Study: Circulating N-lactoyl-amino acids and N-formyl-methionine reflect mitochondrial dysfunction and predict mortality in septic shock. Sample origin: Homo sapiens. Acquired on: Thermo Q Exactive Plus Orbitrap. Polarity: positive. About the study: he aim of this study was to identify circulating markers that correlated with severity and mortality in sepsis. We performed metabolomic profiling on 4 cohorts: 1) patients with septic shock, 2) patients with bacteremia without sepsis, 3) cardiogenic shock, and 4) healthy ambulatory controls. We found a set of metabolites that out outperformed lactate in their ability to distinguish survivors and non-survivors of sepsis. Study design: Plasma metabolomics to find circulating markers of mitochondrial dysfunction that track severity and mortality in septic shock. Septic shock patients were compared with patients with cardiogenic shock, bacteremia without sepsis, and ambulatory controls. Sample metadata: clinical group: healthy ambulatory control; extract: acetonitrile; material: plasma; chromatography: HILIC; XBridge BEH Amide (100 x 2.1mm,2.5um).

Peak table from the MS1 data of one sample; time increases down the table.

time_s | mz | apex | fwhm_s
227 | 229.155 | 9.5e4 | 5
227 | 283.154 | 9.1e4 | 6
228 | 153.127 | 8.7e5 | 6
228 | 135.117 | 8.6e5 | 6
228 | 347.170 | 7.2e5 | 7
228 | 311.149 | 6.1e5 | 6
228 | 107.086 | 5.6e5 | 7
228 | 254.220 | 4.3e5 | 7
228 | 85.028 | 3.5e5 | 8
228 | 329.159 | 2.6e5 | 6
228 | 95.086 | 1.8e5 | 11
228 | 93.070 | 1.6e5 | 7
228 | 137.133 | 9.6e4 | 7
228 | 105.070 | 8.2e4 | 8
228 | 155.070 | 7.5e4 | 33
228 | 141.018 | 7.4e4 | 10
228 | 237.148 | 7.4e4 | 7
228 | 219.138 | 6.7e4 | 8
228 | 293.138 | 6.5e4 | 7
228 | 466.316 | 5.8e4 | 7
228 | 393.222 | 5.1e4 | 6
229 | 244.066 | 7.2e5 | 6
229 | 180.102 | 5.2e5 | 7
229 | 124.039 | 4.4e5 | 6
229 | 150.113 | 3.8e5 | 5
229 | 252.125 | 2.9e5 | 7
229 | 323.171 | 2.3e5 | 11
229 | 184.061 | 2.1e5 | 5
229 | 286.140 | 1.3e5 | 8
229 | 256.224 | 1.3e5 | 6
229 | 82.065 | 1.3e5 | 7
229 | 187.097 | 1.1e5 | 12
229 | 269.059 | 1.1e5 | 6
229 | 210.076 | 9.1e4 | 8
229 | 166.050 | 9.1e4 | 6
229 | 253.128 | 8.9e4 | 7
229 | 198.051 | 8.3e4 | 11
229 | 454.316 | 7.6e4 | 5
229 | 174.113 | 7.6e4 | 12
229 | 450.176 | 7.6e4 | 5
229 | 633.255 | 7.0e4 | 6
229 | 81.070 | 6.1e4 | 16
229 | 235.098 | 5.7e4 | 7
229 | 175.108 | 5.3e4 | 11
229 | 270.155 | 5.2e4 | 6
229 | 171.138 | 4.8e4 | 7
230 | 146.118 | 1.4e6 | 7
230 | 100.112 | 9.2e5 | 7
230 | 112.039 | 6.8e5 | 6
230 | 302.196 | 5.2e5 | 8
230 | 266.139 | 4.8e5 | 7
230 | 100.022 | 3.4e5 | 6
230 | 274.119 | 2.5e5 | 5
230 | 243.069 | 1.9e5 | 6
230 | 251.075 | 1.9e5 | 8
230 | 374.109 | 1.8e5 | 5
230 | 231.134 | 1.8e5 | 6
230 | 299.139 | 1.6e5 | 17
230 | 253.109 | 1.6e5 | 5
230 | 270.135 | 1.5e5 | 5
230 | 229.118 | 1.3e5 | 7
230 | 251.128 | 1.2e5 | 8
230 | 244.166 | 1.2e5 | 7
230 | 279.159 | 9.0e4 | 7
230 | 182.081 | 9.0e4 | 16
230 | 221.092 | 8.7e4 | 8
230 | 99.092 | 8.0e4 | 12
230 | 180.087 | 7.8e4 | 11
230 | 316.087 | 5.7e4 | 7
230 | 111.092 | 5.5e4 | 67
230 | 239.106 | 5.0e4 | 17
230 | 216.123 | 4.7e4 | 7
230 | 247.168 | 4.6e4 | 9
230 | 364.142 | 4.6e4 | 13
232 | 162.055 | 1.4e6 | 5
232 | 269.138 | 6.6e5 | 5
232 | 206.118 | 3.6e5 | 9
232 | 118.065 | 3.3e5 | 6
232 | 234.043 | 2.8e5 | 4
232 | 337.142 | 2.6e5 | 10
232 | 201.051 | 1.3e5 | 11
232 | 111.055 | 1.3e5 | 27
232 | 203.081 | 1.0e5 | 10
232 | 185.056 | 9.0e4 | 11
232 | 256.118 | 8.7e4 | 10
232 | 314.196 | 7.8e4 | 4
232 | 444.223 | 5.8e4 | 10
233 | 271.075 | 1.3e6 | 5
233 | 269.088 | 9.6e5 | 6
233 | 298.115 | 3.4e5 | 6
233 | 300.057 | 2.7e5 | 5
233 | 166.072 | 2.3e5 | 6
233 | 134.060 | 2.1e5 | 6
233 | 257.226 | 1.7e5 | 4
233 | 392.228 | 1.6e5 | 10
233 | 196.865 | 1.1e5 | 11
233 | 408.179 | 9.5e4 | 11
233 | 179.037 | 8.3e4 | 5
233 | 151.006 | 8.3e4 | 5
233 | 225.061 | 7.9e4 | 5
233 | 156.077 | 7.1e4 | 11
233 | 138.043 | 6.5e4 | 5
233 | 235.133 | 6.4e4 | 5
233 | 186.087 | 6.1e4 | 5
233 | 139.025 | 6.0e4 | 7
233 | 314.779 | 6.0e4 | 9
234 | 80.948 | 9.1e5 | 12
234 | 369.152 | 4.3e5 | 5
234 | 170.081 | 3.7e5 | 6
234 | 82.945 | 3.5e5 | 12
234 | 155.045 | 3.2e5 | 5
234 | 96.922 | 2.6e5 | 11
234 | 172.072 | 2.6e5 | 5
234 | 173.129 | 2.4e5 | 9
234 | 287.100 | 1.9e5 | 12
234 | 258.097 | 1.7e5 | 5
234 | 328.212 | 1.6e5 | 13
234 | 249.021 | 1.5e5 | 7
234 | 89.035 | 1.5e5 | 12
234 | 274.165 | 1.5e5 | 6
234 | 189.087 | 1.3e5 | 6
234 | 145.032 | 1.2e5 | 6
234 | 360.069 | 1.2e5 | 6
234 | 222.076 | 1.2e5 | 6
234 | 254.139 | 1.1e5 | 6
234 | 291.119 | 1.1e5 | 7
234 | 198.862 | 1.1e5 | 12
234 | 138.907 | 1.0e5 | 11
234 | 430.316 | 1.0e5 | 5
234 | 314.145 | 1.0e5 | 7
234 | 256.821 | 9.6e4 | 12
234 | 343.006 | 8.4e4 | 12
234 | 254.824 | 8.0e4 | 11
234 | 98.071 | 7.9e4 | 37
234 | 188.092 | 7.9e4 | 21
234 | 217.155 | 7.3e4 | 4
234 | 140.904 | 7.1e4 | 11
234 | 263.139 | 7.0e4 | 7
234 | 98.919 | 6.8e4 | 12
234 | 112.896 | 6.5e4 | 10
234 | 718.022 | 6.5e4 | 19
234 | 345.003 | 6.4e4 | 9
234 | 720.019 | 5.7e4 | 21
234 | 152.043 | 5.3e4 | 5
235 | 220.129 | 1.3e6 | 5
235 | 134.027 | 3.5e5 | 6
235 | 168.066 | 2.1e5 | 6
235 | 291.070 | 1.9e5 | 6
235 | 263.103 | 1.8e5 | 6
235 | 240.098 | 1.7e5 | 14
235 | 88.022 | 1.1e5 | 6
235 | 194.054 | 1.0e5 | 5
235 | 172.133 | 8.1e4 | 11
235 | 314.092 | 6.6e4 | 6
235 | 307.044 | 6.0e4 | 5
235 | 376.269 | 5.9e4 | 11
235 | 217.068 | 5.2e4 | 9
236 | 224.128 | 1.2e6 | 8
236 | 152.071 | 1.8e5 | 10
236 | 313.101 | 1.5e5 | 6
236 | 300.181 | 1.3e5 | 20
236 | 326.196 | 8.8e4 | 8
238 | 270.170 | 1.1e6 | 8
238 | 162.113 | 2.8e5 | 9
238 | 174.998 | 1.6e5 | 11
238 | 236.998 | 1.4e5 | 13
238 | 340.175 | 1.0e5 | 8
238 | 290.160 | 6.3e4 | 6
238 | 294.957 | 5.9e4 | 6
239 | 158.027 | 2.0e5 | 5
239 | 275.106 | 1.0e5 | 21
239 | 136.048 | 8.0e4 | 9
239 | 297.088 | 5.9e4 | 8
239 | 238.071 | 5.2e4 | 5
240 | 251.128 | 2.3e5 | 7
240 | 104.992 | 2.3e5 | 10
240 | 160.133 | 1.3e5 | 7
240 | 209.117 | 1.0e5 | 7
240 | 205.051 | 7.1e4 | 9
240 | 144.077 | 6.0e4 | 11
240 | 185.165 | 5.7e4 | 7
242 | 118.065 | 4.7e5 | 4
242 | 183.069 | 2.0e5 | 12
242 | 307.020 | 1.8e5 | 5
242 | 73.076 | 1.6e5 | 6
242 | 176.038 | 1.2e5 | 5
242 | 290.196 | 1.0e5 | 11
242 | 195.088 | 5.8e4 | 9
242 | 181.097 | 5.1e4 | 7
242 | 346.018 | 4.7e4 | 5
242 | 93.021 | 4.6e4 | 46
243 | 130.065 | 6.1e5 | 5
243 | 589.302 | 4.7e5 | 7
243 | 475.132 | 4.4e5 | 7
243 | 196.108 | 3.5e5 | 6
243 | 265.035 | 3.4e5 | 7
243 | 158.084 | 1.7e5 | 5
243 | 649.260 | 1.2e5 | 5
243 | 264.123 | 1.1e5 | 5
243 | 212.103 | 6.6e4 | 6
243 | 395.195 | 6.4e4 | 21
243 | 355.004 | 6.4e4 | 8
243 | 210.997 | 6.1e4 | 6
243 | 200.004 | 5.6e4 | 10
243 | 159.970 | 5.5e4 | 11
244 | 86.096 | 9.7e5 | 7
244 | 462.197 | 4.7e5 | 6
244 | 157.076 | 4.6e5 | 6
244 | 467.152 | 3.3e5 | 8
244 | 701.204 | 2.4e5 | 5
244 | 115.054 | 2.3e5 | 6
244 | 679.222 | 2.2e5 | 5
244 | 338.150 | 1.5e5 | 6
244 | 453.151 | 1.3e5 | 5
244 | 489.134 | 1.1e5 | 8
244 | 221.092 | 9.7e4 | 6
244 | 263.150 | 7.0e4 | 6
244 | 487.088 | 5.9e4 | 6
244 | 229.118 | 5.6e4 | 7
245 | 144.081 | 1.4e6 | 7
245 | 132.081 | 1.2e6 | 6
245 | 206.095 | 6.6e5 | 6
245 | 431.169 | 6.6e5 | 6
245 | 170.060 | 4.6e5 | 6
245 | 117.057 | 3.1e5 | 7
245 | 189.068 | 2.6e5 | 5
245 | 176.128 | 2.2e5 | 11
245 | 285.144 | 2.2e5 | 6
245 | 427.160 | 2.0e5 | 8
245 | 160.076 | 1.9e5 | 7
245 | 77.038 | 1.8e5 | 5
245 | 219.076 | 1.7e5 | 6
245 | 304.212 | 1.7e5 | 7
245 | 145.032 | 1.6e5 | 8
245 | 228.076 | 1.5e5 | 6
245 | 235.071 | 1.4e5 | 7
245 | 142.065 | 1.3e5 | 6
245 | 218.093 | 1.3e5 | 9
245 | 99.067 | 1.1e5 | 47
245 | 135.003 | 1.0e5 | 12
245 | 462.232 | 9.9e4 | 8
245 | 283.073 | 9.3e4 | 5
245 | 445.170 | 8.6e4 | 10
245 | 238.080 | 8.5e4 | 4
245 | 307.115 | 8.5e4 | 6
245 | 360.131 | 7.7e4 | 8
245 | 89.071 | 6.4e4 | 60
245 | 333.078 | 6.2e4 | 9
245 | 318.227 | 6.0e4 | 7
245 | 89.038 | 5.0e4 | 5
245 | 375.098 | 4.8e4 | 21
245 | 126.092 | 4.6e4 | 22
245 | 85.076 | 4.5e4 | 12
246 | 91.054 | 8.8e5 | 5
246 | 94.065 | 6.7e5 | 5
246 | 207.113 | 3.9e5 | 6
246 | 158.117 | 3.0e5 | 7
246 | 229.154 | 2.3e5 | 5
246 | 337.142 | 1.9e5 | 20
246 | 74.024 | 1.8e5 | 6
246 | 93.070 | 1.6e5 | 5
246 | 98.060 | 1.4e5 | 6
246 | 758.569 | 1.2e5 | 8
246 | 200.140 | 1.2e5 | 8
246 | 291.031 | 1.2e5 | 10
246 | 170.092 | 1.1e5 | 8
246 | 156.077 | 9.3e4 | 36
246 | 782.568 | 9.0e4 | 16
246 | 156.102 | 8.8e4 | 8
246 | 583.254 | 7.7e4 | 14
246 | 284.023 | 6.5e4 | 6
246 | 378.240 | 5.6e4 | 15
246 | 97.065 | 5.5e4 | 8
246 | 312.155 | 5.2e4 | 14
246 | 810.598 | 5.0e4 | 10
246 | 446.135 | 4.5e4 | 7
247 | 167.084 | 9.5e5 | 7
247 | 190.086 | 7.0e5 | 6
247 | 136.076 | 5.1e5 | 7
247 | 247.048 | 4.2e5 | 6
247 | 184.060 | 4.1e5 | 5
247 | 115.075 | 3.7e5 | 6
247 | 275.124 | 2.8e5 | 6
247 | 164.074 | 2.7e5 | 6
247 | 185.056 | 2.7e5 | 8
247 | 436.122 | 2.6e5 | 6
247 | 198.062 | 1.9e5 | 5
247 | 282.027 | 1.8e5 | 7
247 | 148.076 | 1.8e5 | 6
247 | 102.046 | 1.6e5 | 6
247 | 163.086 | 1.5e5 | 6
247 | 79.054 | 1.4e5 | 6
247 | 380.256 | 1.2e5 | 14
247 | 622.363 | 1.1e5 | 3
247 | 264.126 | 1.0e5 | 5
247 | 409.066 | 9.9e4 | 5
247 | 104.062 | 9.8e4 | 5
247 | 105.070 | 9.6e4 | 7
247 | 147.113 | 9.1e4 | 7
247 | 408.179 | 8.9e4 | 7
247 | 760.583 | 8.8e4 | 19
247 | 188.049 | 8.1e4 | 9
247 | 666.385 | 7.9e4 | 5
247 | 116.082 | 6.9e4 | 34
247 | 323.053 | 6.4e4 | 6
247 | 143.082 | 6.0e4 | 34
247 | 244.050 | 5.1e4 | 8
247 | 329.005 | 4.6e4 | 30
249 | 385.142 | 5.1e5 | 3
249 | 253.056 | 4.9e5 | 8
249 | 183.076 | 4.3e5 | 5
249 | 85.028 | 4.2e5 | 8
249 | 319.069 | 4.1e5 | 3
249 | 578.338 | 3.3e5 | 5
249 | 234.167 | 2.6e5 | 6
249 | 261.095 | 2.4e5 | 6
249 | 214.144 | 2.3e5 | 12
249 | 130.097 | 2.3e5 | 8
249 | 138.058 | 2.3e5 | 8
249 | 74.071 | 2.2e5 | 7
249 | 477.213 | 1.8e5 | 10
249 | 236.171 | 1.6e5 | 6
249 | 397.111 | 1.6e5 | 6
249 | 203.053 | 1.5e5 | 9
249 | 174.055 | 1.3e5 | 9
249 | 297.106 | 1.1e5 | 7
249 | 794.467 | 9.9e4 | 5
249 | 228.027 | 9.5e4 | 3
249 | 147.076 | 5.6e4 | 6
250 | 242.046 | 1.1e6 | 5
250 | 130.050 | 8.4e5 | 8
250 | 534.312 | 8.1e5 | 5
250 | 149.019 | 4.0e5 | 6
250 | 202.107 | 3.1e5 | 7
250 | 646.416 | 2.8e5 | 6
250 | 339.166 | 2.0e5 | 7
250 | 278.117 | 1.8e5 | 3
250 | 651.371 | 1.5e5 | 8
250 | 173.081 | 1.3e5 | 8
250 | 299.091 | 1.1e5 | 5
250 | 71.049 | 9.8e4 | 5
250 | 257.155 | 9.5e4 | 6
250 | 226.024 | 9.3e4 | 8
250 | 88.039 | 7.5e4 | 8
251 | 154.061 | 2.8e5 | 5
251 | 664.369 | 1.1e5 | 7
251 | 268.009 | 9.9e4 | 8
251 | 455.069 | 5.5e4 | 5
252 | 153.066 | 8.8e5 | 6
252 | 256.118 | 4.0e5 | 6
252 | 287.160 | 3.7e5 | 6
252 | 203.139 | 2.2e5 | 6
252 | 226.082 | 1.6e5 | 9
252 | 326.146 | 1.4e5 | 8
252 | 233.151 | 1.3e5 | 8
252 | 309.142 | 1.2e5 | 10
252 | 629.389 | 1.1e5 | 6
252 | 138.013 | 9.8e4 | 14
252 | 254.136 | 9.7e4 | 5
252 | 260.075 | 8.7e4 | 6
252 | 256.097 | 8.4e4 | 6
252 | 361.166 | 7.3e4 | 5
252 | 345.213 | 7.2e4 | 8
252 | 495.240 | 5.7e4 | 9
253 | 407.188 | 6.7e5 | 6
253 | 223.021 | 2.3e5 | 7
253 | 451.215 | 1.9e5 | 6
253 | 351.158 | 1.6e5 | 5
253 | 182.093 | 1.1e5 | 3
253 | 385.207 | 1.0e5 | 5
253 | 182.081 | 8.7e4 | 9
253 | 128.933 | 8.0e4 | 30
253 | 786.599 | 5.7e4 | 19
254 | 363.162 | 1.1e6 | 5
254 | 87.094 | 4.0e5 | 6
254 | 260.103 | 3.6e5 | 5
254 | 341.180 | 3.6e5 | 5
254 | 248.043 | 3.4e5 | 8
254 | 188.092 | 2.5e5 | 6
254 | 191.081 | 2.4e5 | 11
254 | 234.024 | 1.6e5 | 6
254 | 235.019 | 1.6e5 | 5
254 | 117.114 | 1.4e5 | 21
254 | 217.118 | 1.4e5 | 7
254 | 75.031 | 1.0e5 | 8
254 | 161.092 | 9.4e4 | 6
254 | 563.245 | 6.7e4 | 8
254 | 73.028 | 6.5e4 | 5
254 | 197.053 | 5.3e4 | 8
254 | 210.079 | 4.6e4 | 14
256 | 319.136 | 9.8e5 | 5
256 | 144.982 | 2.8e5 | 37
256 | 341.098 | 2.5e5 | 6
256 | 80.948 | 2.4e5 | 25
256 | 173.129 | 2.4e5 | 8
256 | 329.142 | 2.3e5 | 6
256 | 319.116 | 1.9e5 | 6
256 | 172.119 | 1.4e5 | 6
256 | 289.069 | 1.3e5 | 11
256 | 250.038 | 1.2e5 | 7
